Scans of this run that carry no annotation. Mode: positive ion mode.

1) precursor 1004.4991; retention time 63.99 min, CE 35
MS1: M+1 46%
638.7901:5 695.4229:5 713.5197:11 779.8579:5 806.6302:6 824.2289:5 841.5721:17 842.4381:40 875.0549:8 968.3831:8 980.1190:8 985.6404:17 986.3599:100 989.7466:4

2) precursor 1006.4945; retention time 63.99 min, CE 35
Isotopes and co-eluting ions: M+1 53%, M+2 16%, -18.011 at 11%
309.8813:24 700.8073:9 848.3904:16 906.8937:12 920.2468:8 933.5806:13 936.4618:10 952.4519:46 963.3953:18 964.7091:14 969.1743:13 988.7937:50 989.4812:100 997.8704:11

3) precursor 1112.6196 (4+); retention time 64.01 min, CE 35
591.8400:3 639.3723:3 648.2908:9 704.8468:21 705.6215:7 1012.6882:8 1013.3142:11 1050.8080:4 1364.0104:7 1364.8356:6 1408.6398:6 1517.9803:4 1519.0912:100 1575.3224:4

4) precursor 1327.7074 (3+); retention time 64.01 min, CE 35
1356.3827:34 1357.1862:42 1370.0658:25 1371.0099:55 1406.3800:22 1419.9824:25 1462.2203:18 1463.2418:93 1476.1052:20 1476.9971:46 1604.5345:100 1605.4010:36 1617.7841:27 1618.5491:68

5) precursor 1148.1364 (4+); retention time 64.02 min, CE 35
770.5521:18 826.8721:14 827.6553:17 876.4930:27 877.0947:17 926.1146:46 961.6753:73 1335.0192:100 1335.8834:54 1370.8871:50 1420.1376:41 1420.9065:19 1469.9847:31 1526.5308:14

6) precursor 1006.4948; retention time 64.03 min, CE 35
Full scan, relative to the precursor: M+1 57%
519.3370:7 559.2908:6 654.3223:6 701.1306:6 845.2676:9 846.2916:23 853.0914:7 953.3107:12 963.7467:5 966.7550:16 968.7831:7 971.2524:5 989.2554:100 990.1124:6

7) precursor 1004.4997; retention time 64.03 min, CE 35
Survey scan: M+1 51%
308.0467:8 677.3613:10 695.2325:6 713.0955:17 824.2140:11 842.3826:25 857.2911:4 875.2870:14 906.2234:4 949.8368:6 961.1874:6 968.5424:8 981.8527:4 986.2695:100

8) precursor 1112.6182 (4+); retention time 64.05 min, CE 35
591.8511:7 639.6738:5 648.4731:24 704.8815:46 705.5006:11 859.4401:7 1013.0498:28 1364.0674:15 1364.7797:8 1408.6935:12 1518.0165:7 1518.6373:94 1519.3958:100 1575.6017:8

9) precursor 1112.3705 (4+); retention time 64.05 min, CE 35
639.3176:6 648.4661:26 695.8867:8 704.8187:42 705.5530:10 859.4690:7 1012.7222:21 1013.5050:13 1363.8212:7 1364.4722:10 1408.7432:15 1518.2982:73 1519.0741:100 1575.3351:9

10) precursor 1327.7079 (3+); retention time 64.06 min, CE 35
1356.5039:35 1357.4707:48 1370.4678:51 1371.4536:24 1405.9734:21 1406.9564:28 1463.1283:95 1476.1437:32 1476.8691:22 1477.4899:24 1604.5122:100 1605.4319:38 1617.7128:39 1618.6021:54

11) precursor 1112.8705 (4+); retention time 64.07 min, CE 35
592.0062:6 648.2786:12 649.0446:6 704.9965:39 705.9109:4 859.4991:4 1012.6600:4 1013.4369:24 1364.8812:15 1408.7013:7 1409.7013:4 1518.7747:47 1519.7006:100 1575.9156:8

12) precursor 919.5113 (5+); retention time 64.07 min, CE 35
687.3437:71 770.3461:57 818.0117:67 826.7894:51 876.6931:97 925.9362:50 938.2446:58 939.0538:100 939.7139:54 961.9567:65 980.1352:53 995.3708:59 1137.7744:63 1335.5375:67

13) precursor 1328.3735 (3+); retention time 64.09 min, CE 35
1357.0767:63 1357.7335:48 1358.3792:39 1371.0691:37 1406.7106:44 1407.6686:40 1463.2621:80 1464.2216:100 1477.3431:70 1604.6678:69 1605.2771:92 1606.0974:93 1618.6370:56 1619.6000:34

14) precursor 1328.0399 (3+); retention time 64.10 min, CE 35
1356.5603:31 1357.2480:32 1357.9755:32 1371.0125:43 1406.6543:24 1462.6605:41 1463.3885:49 1464.0968:42 1476.6791:40 1604.2194:37 1605.0245:100 1605.8032:32 1617.8204:21 1619.0079:62

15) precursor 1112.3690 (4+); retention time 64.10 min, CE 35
591.9373:7 639.4678:4 648.3944:16 696.1546:5 704.9266:30 859.3993:3 1012.8445:21 1050.4197:5 1363.8517:9 1408.7212:8 1409.7313:3 1518.6255:100 1519.3888:22 1575.4956:4

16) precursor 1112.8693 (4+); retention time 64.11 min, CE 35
591.7322:5 648.4445:19 696.1160:6 704.8701:30 705.5032:16 1013.4402:21 1364.7372:11 1408.6439:7 1409.7323:5 1486.7073:5 1518.3384:8 1519.2137:100 1520.0487:47 1575.7657:5

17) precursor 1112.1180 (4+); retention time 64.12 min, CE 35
591.6755:4 639.3791:4 648.2994:10 704.8702:29 859.4514:5 1012.3975:8 1013.0337:4 1050.4558:6 1295.6899:5 1363.7087:8 1364.3910:6 1408.7250:7 1518.5034:100 1574.9850:6

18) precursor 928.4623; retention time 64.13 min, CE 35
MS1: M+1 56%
643.3474:7 677.3710:11 748.3677:7 766.2780:100 790.3363:3 874.4576:4 892.5112:5 910.3992:2

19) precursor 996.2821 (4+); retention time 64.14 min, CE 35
765.9910:25 886.4341:45 887.4376:40 910.2837:41 923.3357:43 1067.7732:28 1068.6282:24 1069.2765:41 1081.2256:100 1082.2814:35 1117.0740:23 1130.7834:35 1216.3970:28 1371.1111:28

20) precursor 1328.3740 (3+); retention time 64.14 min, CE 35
1357.5439:92 1358.5178:26 1372.0281:26 1406.5165:32 1407.3937:46 1463.4269:100 1464.2823:33 1477.5731:54 1604.6515:80 1605.3271:71 1606.0173:75 1618.1346:23 1618.7450:27 1619.3635:34

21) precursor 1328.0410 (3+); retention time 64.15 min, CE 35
1357.4183:100 1370.4911:31 1371.3965:24 1406.8412:17 1407.4889:17 1462.5317:25 1463.4698:78 1464.3597:22 1476.2162:18 1477.1962:34 1604.6427:74 1605.5284:82 1618.4867:62 1619.6937:21

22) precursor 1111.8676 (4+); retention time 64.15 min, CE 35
591.7673:7 648.2551:21 695.8739:10 704.9590:41 859.4232:5 1012.6272:32 1223.5035:5 1295.7976:7 1363.6277:6 1364.2798:5 1408.5629:15 1518.2079:100 1518.9429:66 1575.2360:10

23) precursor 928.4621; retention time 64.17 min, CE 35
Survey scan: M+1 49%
643.4078:6 677.3084:11 748.4211:8 766.2858:100 790.4153:3 856.4164:2 874.5801:4 892.2716:5

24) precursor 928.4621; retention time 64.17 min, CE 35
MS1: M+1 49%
643.4041:2 644.4158:6 677.2912:3 678.3802:11 748.6807:2 749.4432:7 766.4238:24 767.3664:100 791.6167:3 857.4542:2 875.4072:6 893.3627:7 911.3099:2

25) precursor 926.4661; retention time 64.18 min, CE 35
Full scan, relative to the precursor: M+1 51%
643.3239:6 675.3588:12 746.3644:8 764.3339:100 788.4368:4 854.4039:3 872.3853:5 890.3608:5 908.3077:2

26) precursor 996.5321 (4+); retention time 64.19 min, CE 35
598.4377:42 775.2428:59 804.5370:50 834.4991:81 860.7761:80 887.0934:100 914.1794:46 928.5100:40 943.9299:44 946.5239:45 978.7719:88 1038.0762:71 1068.6593:46 1132.4501:55

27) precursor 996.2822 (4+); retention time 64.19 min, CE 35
777.5006:32 809.4998:54 859.3982:32 876.8105:40 886.5815:100 887.3193:44 919.2037:79 920.5122:44 927.4313:42 969.6523:40 1068.0339:39 1081.7869:99 1131.9497:63 1371.2354:36

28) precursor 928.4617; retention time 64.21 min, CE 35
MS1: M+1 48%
643.5853:3 644.4688:6 677.6075:4 678.4445:11 749.3657:8 766.4302:23 767.4314:100 791.3272:4 857.3491:2 875.4775:5 893.3857:7 911.3480:2

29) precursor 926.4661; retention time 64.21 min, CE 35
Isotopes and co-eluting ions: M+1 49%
643.3785:7 675.4423:12 746.3676:7 764.3444:100 788.3375:3 806.3823:2 854.4907:2 872.5490:4 890.4173:5 908.3082:2

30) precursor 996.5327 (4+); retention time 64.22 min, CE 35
816.3621:28 877.5325:26 887.6417:54 910.5048:38 914.7618:38 919.7349:39 937.8644:60 938.5618:55 978.5815:100 1081.7366:38 1157.5006:28 1265.4183:35 1401.9786:38 1467.9609:28

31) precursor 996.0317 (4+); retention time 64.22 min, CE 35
777.8337:30 814.4012:32 860.1698:27 878.9064:21 886.5602:27 910.7911:48 919.0896:100 928.9393:31 936.9470:74 953.5270:42 978.2634:25 1273.5073:22 1370.7850:46 1401.6879:35

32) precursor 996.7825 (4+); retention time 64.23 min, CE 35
814.4305:40 864.1299:45 938.5848:70 988.2260:48 1009.3864:45 1068.8134:100 1071.1273:38 1081.5657:40 1119.8550:37 1215.7062:37 1217.2657:54 1274.9259:53 1372.6847:41 1531.4302:39

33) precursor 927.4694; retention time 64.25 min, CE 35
644.3773:4 675.3307:2 676.4738:10 730.3145:2 747.4682:8 764.3434:13 765.3151:100 789.4907:3 807.4011:3 855.4053:2 873.4009:6 891.4361:7 909.3153:3

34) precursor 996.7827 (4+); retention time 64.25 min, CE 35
589.4208:49 776.3837:59 802.6965:65 860.5024:77 862.0815:42 887.5104:52 906.3384:46 919.9191:50 1082.7358:100 1130.5674:51 1157.7471:45 1202.7041:46 1217.0471:48 1274.8076:48

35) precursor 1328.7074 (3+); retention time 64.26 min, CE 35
1357.5393:49 1358.5052:47 1371.5447:19 1406.9655:28 1407.9288:24 1463.5594:56 1464.2871:31 1464.9456:20 1476.9960:11 1478.0421:15 1604.9819:50 1606.0223:100 1619.0862:23 1620.0276:16

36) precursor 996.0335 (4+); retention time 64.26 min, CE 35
437.2397:48 735.4548:32 775.1810:45 879.1251:38 887.0374:50 905.5192:73 909.5497:40 919.6238:38 954.0582:41 1081.4384:65 1175.8293:45 1215.2485:100 1216.6370:46 1396.3190:36

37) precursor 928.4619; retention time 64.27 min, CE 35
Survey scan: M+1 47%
644.4317:4 645.5184:7 678.3589:6 679.4350:10 749.4876:4 750.4027:8 766.3344:12 767.5301:49 768.3755:100 792.2567:6 858.3882:3 876.3915:9 894.4698:6 912.2981:3

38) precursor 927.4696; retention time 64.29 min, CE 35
643.4601:3 644.4100:6 675.3518:3 676.4967:12 730.2238:3 746.8268:4 747.5072:7 764.4911:26 765.4256:100 789.4789:4 873.3990:6 891.3367:6 909.3221:2

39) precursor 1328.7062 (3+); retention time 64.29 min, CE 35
1357.4897:50 1358.2891:26 1358.9625:16 1371.8159:12 1406.8920:23 1408.1089:29 1463.5901:55 1464.3013:34 1465.0135:22 1477.4771:19 1604.7419:34 1605.5925:100 1606.5618:35 1619.2155:27

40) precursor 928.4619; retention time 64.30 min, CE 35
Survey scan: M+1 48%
644.3879:3 645.4300:6 678.4055:5 679.4721:10 749.5278:3 750.4719:8 766.3301:11 767.4451:36 768.3532:100 792.4952:3 810.3809:3 876.5151:6 894.4215:7 912.2526:3

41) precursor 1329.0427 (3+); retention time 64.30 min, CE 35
1203.8196:16 1358.0638:84 1358.9204:31 1406.8743:24 1407.7694:35 1408.4786:18 1463.6323:47 1464.2578:51 1465.1444:61 1604.8807:22 1605.6603:100 1606.3602:78 1607.1073:29 1619.2977:20

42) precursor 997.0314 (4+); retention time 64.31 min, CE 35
909.8108:19 931.1857:16 939.2097:26 976.0483:19 976.8795:27 1068.8992:24 1070.9320:100 1082.6482:31 1083.2898:16 1119.8271:17 1132.8976:20 1158.4586:35 1188.1804:33 1217.2581:26

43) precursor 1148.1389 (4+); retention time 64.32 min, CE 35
827.0359:39 876.3795:29 877.0981:26 926.0648:62 961.6587:100 1334.5056:95 1335.3425:89 1369.8734:29 1370.7474:46 1419.3011:18 1420.0487:57 1469.4015:40 1525.6031:15 1526.4755:14

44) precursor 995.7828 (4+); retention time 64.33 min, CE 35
815.3827:22 886.8301:39 908.8086:43 910.1523:61 914.4938:91 928.8759:23 964.2443:37 1070.2581:56 1079.9554:25 1081.3596:100 1215.3035:26 1273.2928:25 1401.9092:31 1484.2186:23

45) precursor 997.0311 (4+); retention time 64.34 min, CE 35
905.9407:27 914.7277:41 938.2163:42 939.0723:26 976.0350:35 976.9246:22 978.2279:22 1071.0179:100 1082.5916:65 1131.6276:30 1158.0168:47 1216.6882:25 1217.8171:36 1371.8175:23

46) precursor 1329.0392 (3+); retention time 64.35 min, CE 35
1119.7004:7 1357.5461:25 1358.2432:23 1358.9094:21 1407.0614:10 1407.6763:12 1408.3951:10 1463.5807:23 1464.2670:22 1464.9116:26 1604.7399:9 1606.0560:100 1619.3383:8 1620.1067:8

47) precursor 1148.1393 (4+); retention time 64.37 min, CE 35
770.4769:25 826.8977:15 876.6166:47 926.1604:46 961.6113:100 1334.6135:95 1335.2686:57 1335.9283:17 1369.8477:15 1370.5288:44 1419.5353:25 1420.2152:39 1469.1342:17 1469.8265:17

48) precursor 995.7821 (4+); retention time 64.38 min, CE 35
766.6821:26 774.9932:24 833.3594:31 886.3170:96 896.5381:31 914.2507:36 918.5065:31 937.0968:45 1070.4210:29 1081.7734:100 1130.8625:32 1215.6184:26 1216.5198:24 1449.8621:26

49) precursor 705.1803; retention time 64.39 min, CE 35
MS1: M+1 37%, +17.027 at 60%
316.2912:28 534.5018:25 576.4655:18 591.4247:100 619.8284:30 639.8615:47 648.2162:24 660.5331:26 672.8100:22 682.3366:17 686.2723:19 687.4962:16 691.0300:17 696.2913:28

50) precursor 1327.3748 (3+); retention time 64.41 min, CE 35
1356.3801:69 1357.2957:48 1369.8264:54 1370.8525:73 1405.8505:31 1406.8124:35 1419.9332:41 1462.5018:71 1463.2947:67 1476.3983:52 1603.7382:38 1604.5667:100 1617.5309:60 1618.5271:83

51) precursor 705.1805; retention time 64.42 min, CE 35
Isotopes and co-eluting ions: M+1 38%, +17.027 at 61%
316.3880:34 336.2322:17 468.8076:12 546.2897:13 568.3096:15 581.9748:13 590.8582:17 648.3875:34 669.3373:49 673.4431:17 686.1756:22 687.2685:100 688.4117:31 691.2435:22

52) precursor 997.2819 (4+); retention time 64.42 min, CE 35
860.8850:46 910.1052:62 938.8344:40 976.1561:53 976.9459:91 1067.8354:28 1071.3762:100 1082.4672:44 1118.1505:42 1132.0466:53 1158.3259:46 1158.9746:29 1203.0923:35 1204.2750:30

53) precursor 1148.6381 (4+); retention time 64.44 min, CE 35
770.3275:13 826.9128:19 876.5697:44 904.9170:13 926.0892:47 961.6300:69 1334.4147:100 1335.2574:45 1369.7596:24 1370.6135:28 1419.4873:39 1420.1448:20 1468.8258:10 1469.7627:17

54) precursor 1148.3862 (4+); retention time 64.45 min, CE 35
770.5043:17 819.8162:17 826.8505:24 876.4723:56 926.1082:50 961.4558:98 1334.2416:100 1334.8896:46 1369.6852:54 1370.3762:17 1419.3551:49 1420.0042:16 1468.9718:56 1525.3711:16

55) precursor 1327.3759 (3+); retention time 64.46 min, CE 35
1356.3594:60 1357.2056:43 1369.4705:35 1370.3770:65 1419.7396:38 1462.1620:41 1462.7858:40 1463.4984:63 1475.8563:38 1476.8060:76 1603.9932:100 1604.7953:62 1617.8052:62 1618.5248:66

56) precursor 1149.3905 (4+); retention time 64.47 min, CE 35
827.1337:29 876.3180:15 877.1069:30 926.2202:46 961.7489:71 962.5760:21 1334.5068:23 1335.2167:49 1335.9000:100 1370.5577:30 1371.3990:38 1420.1162:26 1420.7386:27 1470.4031:21

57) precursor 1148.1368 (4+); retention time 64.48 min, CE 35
770.4805:16 827.0168:28 876.3828:38 926.0186:37 961.4480:71 962.1437:17 1334.1627:51 1334.9257:100 1370.0275:41 1370.8848:17 1419.4694:39 1420.3407:15 1468.8611:16 1469.7085:16

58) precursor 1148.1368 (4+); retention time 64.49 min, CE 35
770.3578:10 826.8646:11 876.3809:25 925.9634:25 961.4017:48 962.1467:14 1334.4619:100 1335.2501:8 1369.6659:21 1370.3914:12 1419.2588:27 1419.9745:9 1469.0812:17 1609.3243:6

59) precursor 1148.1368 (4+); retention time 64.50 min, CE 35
827.2324:35 876.6122:44 925.9369:42 926.7102:26 961.7416:92 962.6748:21 1334.6024:24 1335.2230:58 1335.8616:100 1371.0214:58 1371.7932:19 1420.6239:75 1470.3219:24 1526.8259:16

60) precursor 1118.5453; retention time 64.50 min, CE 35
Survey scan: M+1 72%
671.4727:4 705.4463:6 776.4652:5 793.8985:12 794.5080:46 818.5747:3 836.5417:3 902.5492:5 920.4181:8 938.4752:3 955.5529:8 956.3093:100 998.3789:2 1082.4275:6

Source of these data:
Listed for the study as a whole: Petroselinum crispum, blank sample
Mass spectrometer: LTQ-FT (Thermo Fisher Scientific)
Run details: tissue: shoot; treatment: greenhouse grown, 34S labeled; cultivar: Paramount; organism: Petroselinum crispum
Study: LC-MS analysis of parsley
